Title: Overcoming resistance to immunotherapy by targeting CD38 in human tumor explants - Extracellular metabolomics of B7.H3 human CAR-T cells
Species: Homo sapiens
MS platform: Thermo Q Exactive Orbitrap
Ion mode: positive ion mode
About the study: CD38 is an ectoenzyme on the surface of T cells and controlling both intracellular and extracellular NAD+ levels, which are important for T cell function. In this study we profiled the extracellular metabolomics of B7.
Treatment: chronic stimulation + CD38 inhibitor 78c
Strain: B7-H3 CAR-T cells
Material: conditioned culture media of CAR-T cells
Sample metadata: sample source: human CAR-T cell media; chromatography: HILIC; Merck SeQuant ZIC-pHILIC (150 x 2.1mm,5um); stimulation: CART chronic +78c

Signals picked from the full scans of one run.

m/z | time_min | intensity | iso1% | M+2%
274.092 | 2.32 | 1.2e6 | - | -
136.076 | 2.32 | 1.1e6 | - | -
208.108 | 2.32 | 1.0e6 | - | -
152.082 | 2.32 | 8.8e5 | - | -
130.123 | 2.32 | 7.9e5 | - | -
537.153 | 2.32 | 7.1e5 | - | -
186.113 | 2.32 | 7.0e5 | - | -
194.118 | 2.32 | 6.4e5 | - | -
269.113 | 2.32 | 5.8e5 | - | -
200.056 | 2.32 | 5.5e5 | - | -
159.092 | 2.34 | 2.3e6 | - | -
217.105 | 2.34 | 1.8e6 | - | -
177.112 | 2.34 | 9.8e5 | - | -
166.050 | 2.34 | 8.9e5 | - | -
314.124 | 2.34 | 5.2e5 | - | -
212.149 | 2.36 | 1.9e6 | - | -
181.097 | 2.36 | 1.1e6 | - | -
169.061 | 2.36 | 8.6e5 | - | -
305.113 | 2.36 | 5.3e5 | - | -
270.109 | 2.36 | 4.7e5 | - | -
146.060 | 2.36 | 3.9e5 | - | -
193.098 | 2.38 | 1.4e6 | - | -
144.048 | 2.38 | 1.1e6 | - | -
274.129 | 2.38 | 5.6e5 | - | -
117.102 | 2.38 | 3.7e5 | - | -
206.093 | 2.39 | 1.3e6 | - | -
142.061 | 2.39 | 6.4e5 | - | -
175.119 | 2.39 | 5.8e5 | - | -
138.079 | 2.39 | 5.1e5 | - | -
167.073 | 2.39 | 4.1e5 | - | -
139.087 | 2.41 | 1.2e6 | - | -
283.030 | 2.41 | 1.1e6 | - | -
169.125 | 2.41 | 4.8e5 | - | -
109.040 | 2.43 | 9.7e5 | - | -
196.097 | 2.43 | 6.5e5 | - | -
121.076 | 2.45 | 2.1e6 | - | -
271.056 | 2.45 | 6.1e5 | - | -
127.039 | 2.47 | 3.3e6 | 7 | -
127.050 | 2.47 | 3.0e6 | - | -
137.082 | 2.47 | 1.8e6 | - | -
124.076 | 2.47 | 1.4e6 | - | -
110.071 | 2.47 | 1.4e6 | - | -
128.082 | 2.47 | 7.8e5 | - | -
123.092 | 2.47 | 5.8e5 | - | -
120.068 | 2.47 | 5.7e5 | - | -
199.072 | 2.47 | 5.5e5 | - | -
218.139 | 2.47 | 4.7e5 | - | -
207.149 | 2.47 | 3.9e5 | - | -
250.119 | 2.49 | 3.8e6 | 14 | -
199.097 | 2.49 | 3.3e6 | 12 | -
267.145 | 2.49 | 2.6e6 | 15 | 25
264.108 | 2.49 | 1.5e6 | - | -
136.063 | 2.49 | 1.4e6 | - | -
170.081 | 2.49 | 1.2e6 | - | -
141.102 | 2.49 | 1.1e6 | - | -
170.131 | 2.49 | 1.1e6 | - | -
158.154 | 2.49 | 9.7e5 | - | -
168.079 | 2.49 | 8.0e5 | - | -
208.097 | 2.49 | 7.8e5 | - | -
168.102 | 2.49 | 7.0e5 | - | -
85.040 | 2.49 | 5.8e5 | - | -
384.129 | 2.49 | 5.6e5 | - | -
173.129 | 2.49 | 5.3e5 | - | -
304.139 | 2.49 | 5.2e5 | - | -
142.123 | 2.49 | 5.1e5 | - | -
142.050 | 2.49 | 4.5e5 | - | -
130.065 | 2.49 | 4.4e5 | - | -
152.071 | 2.49 | 4.3e5 | - | -
300.144 | 2.49 | 3.7e5 | - | -
383.226 | 2.49 | 3.4e5 | - | -
130.159 | 2.51 | 3.1e6 | - | -
198.053 | 2.51 | 2.1e6 | - | -
222.053 | 2.51 | 2.0e6 | - | -
234.079 | 2.51 | 1.2e6 | - | -
260.059 | 2.51 | 1.0e6 | - | -
325.086 | 2.51 | 9.5e5 | - | -
198.076 | 2.51 | 6.1e5 | - | -
156.102 | 2.51 | 5.1e5 | - | -
241.082 | 2.53 | 1.1e6 | - | -
154.050 | 2.53 | 8.0e5 | - | -
220.082 | 2.53 | 6.1e5 | - | -
138.066 | 2.57 | 1.3e6 | - | -
186.076 | 2.59 | 3.4e6 | 8 | -
138.092 | 2.59 | 1.2e6 | - | -
227.139 | 2.59 | 8.8e5 | - | -
175.087 | 2.59 | 5.1e5 | - | -
260.186 | 2.61 | 1.2e6 | - | -
239.103 | 2.61 | 7.5e5 | - | -
182.081 | 2.61 | 5.5e5 | - | -
112.112 | 2.61 | 5.0e5 | - | -
213.124 | 2.63 | 3.0e6 | - | -
202.108 | 2.63 | 2.8e6 | - | -
137.082 | 2.63 | 1.5e6 | - | -
140.082 | 2.63 | 1.4e6 | - | -
122.071 | 2.63 | 1.3e6 | - | -
188.128 | 2.63 | 7.6e5 | - | -
163.098 | 2.63 | 6.6e5 | - | -
179.093 | 2.63 | 6.5e5 | - | -
107.060 | 2.63 | 5.4e5 | - | -
236.103 | 2.63 | 5.0e5 | - | -
243.106 | 2.63 | 5.0e5 | - | -
169.076 | 2.63 | 4.7e5 | - | -
192.113 | 2.63 | 4.7e5 | - | -
271.043 | 2.63 | 4.4e5 | - | -
157.072 | 2.63 | 4.3e5 | - | -
205.109 | 2.63 | 3.5e5 | - | -
183.113 | 2.64 | 2.6e6 | - | -
89.060 | 2.64 | 2.6e6 | - | -
130.086 | 2.64 | 1.7e6 | - | -
133.086 | 2.64 | 1.1e6 | - | -
110.060 | 2.64 | 7.9e5 | - | -
182.045 | 2.64 | 6.7e5 | - | -
113.035 | 2.64 | 5.2e5 | - | -
297.108 | 2.66 | 9.2e5 | - | -
266.114 | 2.66 | 6.8e5 | - | -
147.055 | 2.66 | 6.7e5 | - | -
116.017 | 2.68 | 9.4e5 | - | -
112.076 | 2.68 | 4.9e5 | - | -
199.144 | 2.70 | 2.0e6 | 14 | -
137.108 | 2.70 | 9.4e5 | - | -
257.113 | 2.70 | 8.7e5 | - | -
372.129 | 2.70 | 8.2e5 | - | -
286.129 | 2.70 | 3.7e5 | - | -
170.045 | 2.72 | 2.6e6 | 7 | -
228.087 | 2.72 | 1.2e6 | - | -
76.039 | 2.72 | 1.2e6 | - | -
194.092 | 2.72 | 8.6e5 | - | -
323.106 | 2.72 | 8.1e5 | 28 | 20
95.060 | 2.72 | 7.2e5 | - | -
86.097 | 2.72 | 6.9e5 | - | -
256.082 | 2.72 | 6.1e5 | - | -
239.049 | 2.72 | 5.8e5 | - | -
169.097 | 2.74 | 3.2e6 | - | -
211.108 | 2.74 | 3.2e6 | 12 | -
183.077 | 2.74 | 2.6e6 | 11 | -
195.085 | 2.74 | 2.2e6 | - | -
251.103 | 2.74 | 2.1e6 | - | -
197.092 | 2.74 | 1.8e6 | - | -
153.066 | 2.74 | 1.7e6 | - | -
146.045 | 2.74 | 1.0e6 | - | -
139.050 | 2.74 | 8.8e5 | - | -
168.138 | 2.74 | 5.6e5 | - | -
268.082 | 2.74 | 4.2e5 | - | -
110.024 | 2.74 | 4.0e5 | - | -
258.080 | 2.74 | 4.0e5 | - | -
184.116 | 2.74 | 3.8e5 | - | -
209.129 | 2.74 | 3.6e5 | - | -
185.129 | 2.76 | 2.0e6 | 9 | -
298.097 | 2.76 | 1.5e6 | - | -
131.082 | 2.76 | 5.0e5 | - | -
215.103 | 2.78 | 2.2e6 | 9 | -
283.093 | 2.78 | 1.1e6 | - | -
157.170 | 2.78 | 7.6e5 | - | -
200.092 | 2.78 | 5.9e5 | - | -
166.089 | 2.78 | 3.5e5 | - | -
206.103 | 2.80 | 5.2e5 | - | -
166.105 | 2.80 | 4.8e5 | - | -
166.104 | 2.80 | 4.0e5 | - | -
228.048 | 2.82 | 7.4e5 | - | -
250.092 | 2.82 | 3.7e5 | - | -
188.056 | 2.84 | 1.7e6 | - | -
221.092 | 2.84 | 1.2e6 | - | -
156.059 | 2.84 | 9.7e5 | - | -
139.039 | 2.84 | 8.6e5 | - | -
206.066 | 2.84 | 8.0e5 | - | -
210.076 | 2.84 | 4.9e5 | - | -
289.118 | 2.84 | 4.7e5 | - | -
172.061 | 2.84 | 3.7e5 | - | -
154.098 | 2.86 | 3.5e6 | 8 | -
161.071 | 2.86 | 1.3e6 | - | -
187.060 | 2.86 | 1.1e6 | - | -
156.060 | 2.86 | 8.8e5 | - | -
279.091 | 2.86 | 5.7e5 | - | -
252.107 | 2.86 | 4.7e5 | - | -
280.102 | 2.86 | 4.3e5 | - | -
202.180 | 2.88 | 3.7e6 | 13 | -
138.055 | 2.88 | 2.4e6 | 10 | -
232.082 | 2.88 | 1.9e6 | - | -
225.087 | 2.88 | 1.8e6 | 15 | -
137.082 | 2.88 | 1.6e6 | - | -
181.109 | 2.88 | 1.5e6 | - | -
110.071 | 2.88 | 1.4e6 | - | -
182.093 | 2.88 | 1.3e6 | - | -
268.129 | 2.88 | 7.6e5 | - | -
162.103 | 2.88 | 7.2e5 | - | -
244.082 | 2.88 | 6.5e5 | - | -
273.108 | 2.88 | 5.3e5 | - | -
262.092 | 2.88 | 5.0e5 | - | -
145.097 | 2.88 | 4.9e5 | - | -
143.045 | 2.88 | 4.6e5 | - | -
102.091 | 2.88 | 4.4e5 | - | -
211.119 | 2.88 | 4.2e5 | - | -
130.050 | 2.88 | 4.1e5 | - | -
194.104 | 2.88 | 4.0e5 | - | -
254.064 | 2.88 | 3.8e5 | - | -
159.121 | 2.88 | 3.7e5 | - | -
235.108 | 2.88 | 3.6e5 | - | -
122.060 | 2.88 | 3.5e5 | - | -
100.076 | 2.90 | 1.7e6 | - | -
242.223 | 2.90 | 6.3e5 | - | -
138.075 | 2.90 | 3.8e5 | - | -
157.061 | 2.92 | 2.1e6 | - | -
166.106 | 2.92 | 4.7e5 | - | -
277.064 | 2.92 | 3.6e5 | - | -
158.118 | 2.93 | 3.0e6 | - | -
118.065 | 2.93 | 1.3e6 | - | -
201.124 | 2.93 | 7.1e5 | - | -
108.068 | 2.93 | 3.7e5 | - | -
227.066 | 2.95 | 2.9e6 | 11 | -
146.060 | 2.95 | 2.6e6 | 13 | -
128.051 | 2.95 | 2.4e6 | - | -
120.066 | 2.95 | 1.6e6 | - | -
226.108 | 2.95 | 1.4e6 | - | -
127.055 | 2.95 | 6.2e5 | - | -
180.066 | 2.97 | 2.2e6 | - | -
123.092 | 2.97 | 1.8e6 | - | -
172.006 | 2.97 | 4.9e5 | - | -
74.060 | 2.99 | 1.7e6 | - | -
105.034 | 2.99 | 1.3e6 | - | -
187.054 | 2.99 | 1.0e6 | - | -
120.048 | 2.99 | 4.6e5 | - | -
284.125 | 2.99 | 3.5e5 | - | -
331.140 | 2.99 | 3.5e5 | - | -
157.035 | 2.99 | 3.4e5 | - | -
123.059 | 3.01 | 2.8e6 | - | -
101.071 | 3.01 | 1.9e6 | - | -
116.071 | 3.01 | 1.2e6 | - | -
244.095 | 3.01 | 1.2e6 | - | -
123.046 | 3.01 | 6.7e5 | - | -
208.120 | 3.01 | 4.4e5 | - | -
265.130 | 3.01 | 4.0e5 | - | -
119.061 | 3.03 | 2.5e6 | - | -
164.082 | 3.03 | 1.6e6 | - | -
314.181 | 3.03 | 1.4e6 | - | -
174.055 | 3.03 | 1.3e6 | - | -
297.154 | 3.03 | 7.2e5 | - | -
224.030 | 3.03 | 6.2e5 | - | -
180.077 | 3.03 | 6.1e5 | - | -
447.120 | 3.03 | 6.0e5 | - | -
115.087 | 3.03 | 5.4e5 | - | -
272.186 | 3.03 | 5.0e5 | - | -
191.093 | 3.03 | 4.4e5 | - | -
130.098 | 3.03 | 3.7e5 | - | -
435.152 | 3.03 | 3.5e5 | - | -
129.102 | 3.03 | 3.5e5 | - | -
137.082 | 3.05 | 1.9e6 | - | -
193.109 | 3.05 | 1.0e6 | - | -
179.093 | 3.05 | 9.8e5 | - | -
163.098 | 3.05 | 9.7e5 | - | -
207.088 | 3.05 | 9.1e5 | - | -
237.135 | 3.05 | 7.1e5 | - | -
235.119 | 3.05 | 6.4e5 | - | -
220.119 | 3.05 | 6.3e5 | - | -
175.098 | 3.05 | 6.1e5 | - | -
148.087 | 3.05 | 5.9e5 | - | -
126.103 | 3.05 | 5.6e5 | - | -
80.050 | 3.05 | 5.6e5 | - | -
165.114 | 3.05 | 5.0e5 | - | -
191.054 | 3.05 | 4.9e5 | - | -
179.082 | 3.05 | 4.9e5 | - | -
144.113 | 3.05 | 4.8e5 | - | -
312.051 | 3.05 | 4.4e5 | - | -
244.118 | 3.05 | 4.3e5 | - | -
166.086 | 3.05 | 4.2e5 | - | -
205.109 | 3.05 | 4.1e5 | - | -
164.093 | 3.05 | 4.0e5 | - | -
219.124 | 3.05 | 3.9e5 | - | -
278.114 | 3.05 | 3.8e5 | - | -
438.206 | 3.05 | 3.6e5 | - | -
141.077 | 3.05 | 3.4e5 | - | -
229.155 | 3.07 | 1.7e6 | - | -
122.071 | 3.07 | 1.2e6 | - | -
197.129 | 3.07 | 1.1e6 | - | -
139.098 | 3.07 | 9.0e5 | - | -
203.082 | 3.07 | 6.1e5 | - | -
138.103 | 3.07 | 4.4e5 | - | -
73.076 | 3.09 | 3.3e6 | - | -
98.071 | 3.09 | 2.9e6 | - | -
228.269 | 3.09 | 2.6e6 | 21 | -
123.066 | 3.09 | 6.9e5 | - | -
169.109 | 3.09 | 6.1e5 | - | -
97.072 | 3.09 | 5.9e5 | - | -
84.064 | 3.09 | 5.5e5 | - | -
165.077 | 3.09 | 4.1e5 | - | -
228.098 | 3.09 | 3.8e5 | - | -
150.059 | 3.11 | 7.2e5 | - | -
98.060 | 3.11 | 4.4e5 | - | -
264.100 | 3.13 | 8.0e5 | - | -
282.120 | 3.13 | 4.2e5 | - | -
288.108 | 3.13 | 4.0e5 | - | -
220.108 | 3.15 | 2.1e6 | - | -
98.073 | 3.15 | 6.5e5 | - | -
168.090 | 3.15 | 5.6e5 | - | -
179.074 | 3.15 | 4.4e5 | - | -
290.069 | 3.18 | 1.6e6 | - | -
330.166 | 3.18 | 1.1e6 | - | -
322.140 | 3.18 | 6.2e5 | - | -
319.129 | 3.18 | 5.8e5 | - | -
132.066 | 3.18 | 5.4e5 | - | -
343.096 | 3.18 | 4.6e5 | - | -
270.097 | 3.18 | 4.0e5 | - | -
466.147 | 3.18 | 3.7e5 | - | -
331.187 | 3.18 | 3.5e5 | - | -
184.108 | 3.20 | 3.6e6 | 10 | -
141.066 | 3.20 | 3.6e6 | - | -
213.087 | 3.20 | 2.7e6 | - | -
141.102 | 3.20 | 2.6e6 | - | -
168.066 | 3.20 | 2.4e6 | 10 | -
200.056 | 3.20 | 1.9e6 | 14 | -
144.982 | 3.20 | 1.6e6 | - | -
299.070 | 3.20 | 1.6e6 | - | -
238.108 | 3.20 | 1.3e6 | - | -
199.108 | 3.20 | 1.1e6 | - | -
176.118 | 3.20 | 1.1e6 | - | -
160.061 | 3.20 | 9.2e5 | - | -
150.055 | 3.20 | 8.6e5 | - | -
248.113 | 3.20 | 8.5e5 | - | -
267.098 | 3.20 | 7.3e5 | - | -
146.981 | 3.20 | 6.8e5 | - | -
218.066 | 3.20 | 6.5e5 | - | -
296.060 | 3.20 | 6.3e5 | - | -
205.097 | 3.20 | 6.3e5 | - | -
171.149 | 3.20 | 5.5e5 | - | -
152.048 | 3.20 | 5.0e5 | - | -
218.083 | 3.20 | 4.6e5 | - | -
144.138 | 3.20 | 4.1e5 | - | -
261.022 | 3.20 | 3.9e5 | - | -
162.058 | 3.20 | 3.8e5 | - | -
199.054 | 3.20 | 3.6e5 | - | -
146.081 | 3.20 | 3.5e5 | - | -
245.113 | 3.22 | 1.8e6 | - | -
264.108 | 3.22 | 1.7e6 | 14 | -
247.108 | 3.22 | 1.0e6 | - | -
355.086 | 3.22 | 1.0e6 | - | -
230.103 | 3.22 | 9.5e5 | - | -
253.082 | 3.22 | 7.0e5 | - | -
250.093 | 3.22 | 6.8e5 | - | -
355.082 | 3.22 | 5.9e5 | - | -
211.072 | 3.22 | 5.3e5 | - | -
235.060 | 3.22 | 5.1e5 | - | -
377.045 | 3.22 | 4.1e5 | - | -
399.028 | 3.24 | 1.0e6 | - | -
263.139 | 3.24 | 3.8e5 | - | -
216.087 | 3.26 | 8.4e5 | - | -
223.108 | 3.26 | 8.1e5 | - | -
198.076 | 3.26 | 6.5e5 | - | -
340.114 | 3.26 | 6.5e5 | - | -
216.050 | 3.26 | 5.8e5 | - | -
240.143 | 3.26 | 3.8e5 | - | -
280.129 | 3.26 | 3.6e5 | - | -
126.066 | 3.28 | 2.1e6 | - | -
253.128 | 3.28 | 1.3e6 | - | -
266.139 | 3.28 | 1.1e6 | - | -
234.097 | 3.28 | 1.0e6 | - | -
270.155 | 3.28 | 8.1e5 | - | -
172.097 | 3.28 | 6.7e5 | - | -
528.202 | 3.28 | 6.7e5 | - | -
302.124 | 3.28 | 6.2e5 | - | -
206.049 | 3.28 | 5.1e5 | - | -
276.144 | 3.28 | 4.3e5 | - | -
272.113 | 3.28 | 3.9e5 | - | -
248.077 | 3.28 | 3.8e5 | - | -
164.067 | 3.32 | 4.9e5 | - | -
224.103 | 3.32 | 3.5e5 | - | -
140.071 | 3.34 | 2.3e6 | - | -
197.104 | 3.34 | 1.7e6 | - | -
241.118 | 3.34 | 1.0e6 | - | -
244.154 | 3.34 | 8.6e5 | - | -
196.108 | 3.34 | 5.4e5 | - | -
254.114 | 3.34 | 5.0e5 | - | -
288.119 | 3.34 | 4.4e5 | - | -
220.119 | 3.34 | 3.7e5 | - | -
198.124 | 3.34 | 3.6e5 | - | -
266.102 | 3.36 | 2.0e6 | 12 | -
290.102 | 3.36 | 1.2e6 | 16 | -
246.134 | 3.36 | 8.3e5 | - | -
255.098 | 3.36 | 7.8e5 | - | -
149.082 | 3.36 | 5.9e5 | - | -
290.124 | 3.36 | 5.2e5 | - | -
238.119 | 3.36 | 4.6e5 | - | -
240.087 | 3.36 | 4.6e5 | - | -
450.170 | 3.36 | 4.5e5 | - | -
256.129 | 3.36 | 4.4e5 | - | -
210.088 | 3.36 | 4.4e5 | - | -
237.087 | 3.36 | 3.8e5 | - | -
142.050 | 3.38 | 3.3e6 | 7 | -
172.061 | 3.38 | 1.0e6 | - | -
232.082 | 3.40 | 2.2e6 | - | -
85.076 | 3.40 | 1.9e6 | - | -
98.071 | 3.40 | 1.4e6 | - | -
216.069 | 3.40 | 1.0e6 | - | -
170.045 | 3.40 | 7.8e5 | - | -
101.071 | 3.40 | 7.3e5 | - | -
214.119 | 3.40 | 4.0e5 | - | -
212.056 | 3.40 | 4.0e5 | - | -
88.076 | 3.42 | 2.5e6 | - | -
195.059 | 3.42 | 6.2e5 | - | -
185.056 | 3.42 | 4.9e5 | - | -
217.071 | 3.42 | 4.6e5 | - | -
152.093 | 3.42 | 3.6e5 | - | -
